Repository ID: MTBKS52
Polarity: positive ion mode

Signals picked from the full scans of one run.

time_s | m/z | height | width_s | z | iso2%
722 | 581.346 | 6.4e0 | 4 | - | -
722 | 145.960 | 2.0e1 | 6 | - | -
723 | 489.348 | 9.3e1 | 5 | - | -
723 | 109.516 | 7.1e0 | 4 | - | -
724 | 100.016 | 1.5e1 | 6 | - | -
724 | 186.978 | 8.5e1 | 7 | - | -
724 | 223.992 | 5.9e1 | 7 | - | -
724 | 110.529 | 1.2e1 | 3 | - | -
724 | 359.252 | 1.2e1 | 3 | - | -
724 | 102.512 | 1.1e1 | 9 | - | -
725 | 403.291 | 1.7e1 | 7 | - | -
726 | 111.522 | 4.4e1 | 4 | - | -
726 | 110.520 | 1.4e1 | 6 | - | -
726 | 411.327 | 4.6e0 | 5 | - | -
726 | 113.020 | 3.2e1 | 6 | - | -
726 | 460.339 | 1.7e1 | 5 | - | -
727 | 415.298 | 7.4e1 | 6 | - | -
727 | 102.031 | 2.0e1 | 6 | - | -
728 | 101.081 | 2.3e1 | 6 | - | -
728 | 113.971 | 2.2e1 | 4 | - | -
728 | 166.975 | 1.0e1 | 3 | - | -
729 | 184.993 | 9.9e1 | 10 | - | -
729 | 186.974 | 8.4e1 | 8 | - | -
729 | 141.966 | 6.6e1 | 5 | - | -
729 | 130.975 | 2.6e1 | 7 | - | -
729 | 114.020 | 1.0e1 | 6 | - | -
730 | 154.974 | 4.5e1 | 7 | - | -
731 | 143.964 | 4.9e1 | 4 | - | -
731 | 139.025 | 9.5e0 | 3 | - | -
732 | 459.340 | 5.5e1 | 6 | - | -
732 | 165.989 | 3.1e1 | 8 | - | -
732 | 489.355 | 8.3e1 | 7 | 1 | -
732 | 147.971 | 7.1e0 | 5 | - | -
733 | 113.968 | 2.7e1 | 5 | - | -
733 | 101.076 | 2.5e1 | 3 | - | -
733 | 113.010 | 2.1e1 | 5 | - | -
733 | 126.970 | 1.5e1 | 8 | - | -
733 | 224.994 | 1.0e1 | 4 | - | -
733 | 314.892 | 6.1e0 | 4 | - | -
733 | 111.526 | 6.0e1 | 25 | - | -
733 | 358.252 | 3.8e1 | 3 | - | -
733 | 169.976 | 1.3e1 | 8 | - | -
733 | 171.993 | 9.6e0 | 4 | - | -
733 | 114.014 | 9.1e0 | 8 | - | -
734 | 139.993 | 3.8e1 | 3 | - | -
734 | 100.013 | 1.5e1 | 7 | - | -
734 | 327.255 | 6.4e1 | 6 | - | -
735 | 141.003 | 2.9e1 | 5 | - | -
735 | 372.280 | 2.3e1 | 7 | - | -
735 | 140.952 | 2.0e1 | 5 | - | -
735 | 149.963 | 1.5e1 | 6 | - | -
735 | 424.359 | 8.1e0 | 5 | - | -
735 | 169.986 | 8.1e0 | 4 | - | -
735 | 223.996 | 6.7e1 | 8 | - | -
735 | 130.969 | 2.5e1 | 9 | - | -
735 | 158.011 | 1.6e1 | 5 | - | -
736 | 110.525 | 1.3e1 | 2 | - | -
736 | 112.980 | 8.3e0 | 5 | - | -
736 | 172.985 | 1.7e1 | 7 | - | -
737 | 111.522 | 5.9e1 | 5 | - | -
737 | 537.325 | 9.2e0 | 3 | - | -
737 | 155.995 | 6.6e0 | 6 | - | -
737 | 454.289 | 6.4e1 | 4 | - | -
738 | 165.993 | 2.8e1 | 4 | - | -
738 | 195.997 | 2.4e1 | 3 | - | -
738 | 258.885 | 1.4e1 | 4 | - | -
738 | 416.317 | 1.4e1 | 4 | - | -
738 | 130.005 | 1.1e1 | 5 | - | -
739 | 141.969 | 8.0e1 | 8 | - | -
739 | 581.358 | 1.0e1 | 3 | - | -
739 | 286.891 | 6.1e0 | 4 | - | -
740 | 101.074 | 3.1e1 | 9 | - | -
740 | 109.525 | 8.1e0 | 5 | - | -
740 | 101.068 | 2.0e1 | 8 | - | -
740 | 158.006 | 1.6e1 | 5 | - | -
741 | 128.956 | 2.4e1 | 3 | - | -
741 | 561.371 | 1.9e1 | 4 | - | -
741 | 154.977 | 6.0e1 | 6 | - | -
741 | 166.959 | 9.2e0 | 3 | - | -
742 | 100.029 | 1.2e1 | 6 | - | -
742 | 145.950 | 1.6e1 | 6 | - | -
743 | 111.523 | 5.4e1 | 9 | - | -
743 | 124.963 | 1.1e1 | 5 | - | -
743 | 223.995 | 7.9e1 | 5 | - | -
743 | 108.024 | 8.1e0 | 11 | - | -
744 | 100.512 | 4.7e1 | 18 | - | -
745 | 172.987 | 1.6e1 | 4 | - | -
745 | 110.521 | 1.1e1 | 4 | - | -
745 | 101.505 | 9.1e0 | 4 | - | -
745 | 140.955 | 1.7e1 | 5 | - | -
745 | 102.030 | 1.6e1 | 5 | - | -
746 | 186.980 | 8.2e1 | 11 | - | -
746 | 130.977 | 2.2e1 | 6 | - | -
746 | 103.504 | 6.1e0 | 5 | - | -
747 | 223.997 | 7.4e1 | 6 | - | -
747 | 143.964 | 5.9e1 | 14 | - | -
747 | 115.961 | 1.0e1 | 12 | - | -
748 | 158.970 | 9.7e1 | 14 | - | -
748 | 113.018 | 4.2e1 | 12 | - | -
748 | 102.507 | 4.8e0 | 3 | - | -
749 | 139.993 | 4.6e1 | 4 | - | -
749 | 190.981 | 8.0e0 | 6 | - | -
750 | 126.979 | 1.7e1 | 7 | - | -
750 | 112.524 | 4.1e1 | 6 | - | -
751 | 562.415 | 1.2e1 | 6 | - | -
751 | 100.019 | 1.1e1 | 5 | - | -
751 | 188.995 | 7.9e0 | 9 | - | -
751 | 149.983 | 1.5e1 | 7 | - | -
752 | 429.324 | 4.2e1 | 3 | - | -
752 | 159.975 | 1.3e1 | 4 | - | -
752 | 102.511 | 6.8e0 | 6 | - | -
753 | 101.072 | 2.9e1 | 6 | - | -
754 | 141.007 | 3.2e1 | 4 | - | -
754 | 126.974 | 1.1e1 | 6 | - | -
755 | 110.021 | 5.9e1 | 3 | - | -
755 | 111.522 | 5.2e1 | 4 | - | -
755 | 130.972 | 2.6e1 | 3 | - | -
755 | 153.991 | 1.1e1 | 3 | - | -
755 | 125.963 | 8.1e0 | 3 | - | -
756 | 101.079 | 3.2e1 | 4 | - | -
756 | 153.962 | 1.7e1 | 3 | - | -
756 | 155.972 | 1.2e1 | 4 | - | -
756 | 114.014 | 1.1e1 | 4 | - | -
756 | 109.016 | 6.9e0 | 3 | - | -
757 | 128.950 | 1.2e1 | 4 | - | -
757 | 144.981 | 1.3e1 | 5 | - | -
757 | 102.029 | 1.3e1 | 6 | - | -
757 | 110.521 | 1.2e1 | 8 | - | -
757 | 124.956 | 1.1e1 | 4 | - | -
757 | 119.060 | 7.1e0 | 2 | - | -
758 | 113.970 | 2.3e1 | 7 | - | -
758 | 150.001 | 1.2e1 | 5 | - | -
758 | 185.124 | 6.1e0 | 6 | - | -
759 | 140.956 | 2.3e1 | 3 | - | -
759 | 172.979 | 1.3e1 | 4 | - | -
759 | 100.514 | 5.0e1 | 2 | - | -
759 | 154.966 | 4.1e1 | 5 | - | -
760 | 180.985 | 9.8e0 | 5 | - | -
760 | 112.963 | 7.1e0 | 6 | - | -
760 | 115.973 | 1.2e1 | 4 | - | -
761 | 241.889 | 2.7e1 | 4 | - | -
761 | 158.970 | 9.6e1 | 6 | - | -
762 | 111.526 | 6.9e1 | 14 | - | -
762 | 100.512 | 5.3e1 | 11 | - | -
762 | 139.991 | 3.9e1 | 13 | - | -
762 | 165.986 | 3.2e1 | 4 | - | -
762 | 223.998 | 8.4e1 | 6 | - | -
762 | 474.361 | 3.3e1 | 5 | - | -
762 | 156.982 | 1.5e1 | 3 | - | -
763 | 144.988 | 1.4e1 | 7 | - | -
764 | 111.521 | 6.0e1 | 6 | - | -
764 | 183.972 | 2.4e1 | 4 | - | -
764 | 125.975 | 1.6e1 | 5 | - | -
764 | 141.963 | 6.7e1 | 4 | - | -
764 | 158.000 | 1.5e1 | 3 | - | -
764 | 126.973 | 1.3e1 | 5 | - | -
766 | 143.966 | 5.7e1 | 15 | - | -
766 | 242.887 | 6.4e0 | 6 | - | -
766 | 141.970 | 8.5e1 | 4 | - | -
766 | 157.042 | 9.8e0 | 5 | - | -
767 | 113.964 | 2.5e1 | 10 | - | -
768 | 113.019 | 4.2e1 | 12 | - | -
768 | 186.981 | 1.0e2 | 5 | - | -
769 | 100.015 | 2.0e1 | 9 | - | -
769 | 108.024 | 1.9e1 | 5 | - | -
769 | 102.094 | 6.1e0 | 3 | - | -
769 | 110.021 | 6.8e1 | 18 | - | -
769 | 139.024 | 1.2e1 | 4 | - | -
770 | 102.513 | 1.1e1 | 5 | - | -
771 | 141.000 | 4.2e1 | 4 | - | -
772 | 113.017 | 4.6e1 | 3 | - | -
772 | 101.009 | 1.2e1 | 4 | - | -
772 | 108.019 | 9.1e0 | 5 | - | -
773 | 139.994 | 4.2e1 | 5 | - | -
773 | 166.992 | 6.2e0 | 3 | - | -
774 | 182.971 | 9.7e1 | 4 | - | -
774 | 812.463 | 9.1e0 | 4 | - | -
774 | 119.050 | 3.9e0 | 3 | - | -
774 | 385.303 | 8.2e1 | 4 | - | -
774 | 112.516 | 2.8e1 | 3 | - | -
774 | 187.989 | 1.0e1 | 4 | - | -
775 | 386.335 | 1.6e1 | 4 | - | -
775 | 124.957 | 7.2e0 | 4 | - | -
776 | 113.971 | 2.4e1 | 6 | - | -
776 | 139.019 | 1.5e1 | 5 | - | -
776 | 112.116 | 4.1e0 | 4 | - | -
777 | 154.977 | 6.3e1 | 3 | - | -
777 | 112.523 | 4.3e1 | 3 | - | -
777 | 223.996 | 9.9e1 | 16 | - | -
777 | 109.024 | 7.1e0 | 8 | - | -
777 | 147.975 | 6.3e0 | 5 | - | -
778 | 143.962 | 5.5e1 | 4 | - | -
778 | 142.999 | 1.5e1 | 4 | - | -
778 | 115.966 | 1.0e1 | 7 | - | -
778 | 111.959 | 9.1e0 | 6 | - | -
778 | 550.407 | 1.0e1 | 3 | - | -
778 | 622.610 | 7.1e0 | 3 | - | -
778 | 109.520 | 6.1e0 | 5 | - | -
778 | 651.669 | 6.1e0 | 3 | - | -
779 | 186.979 | 9.3e1 | 6 | - | -
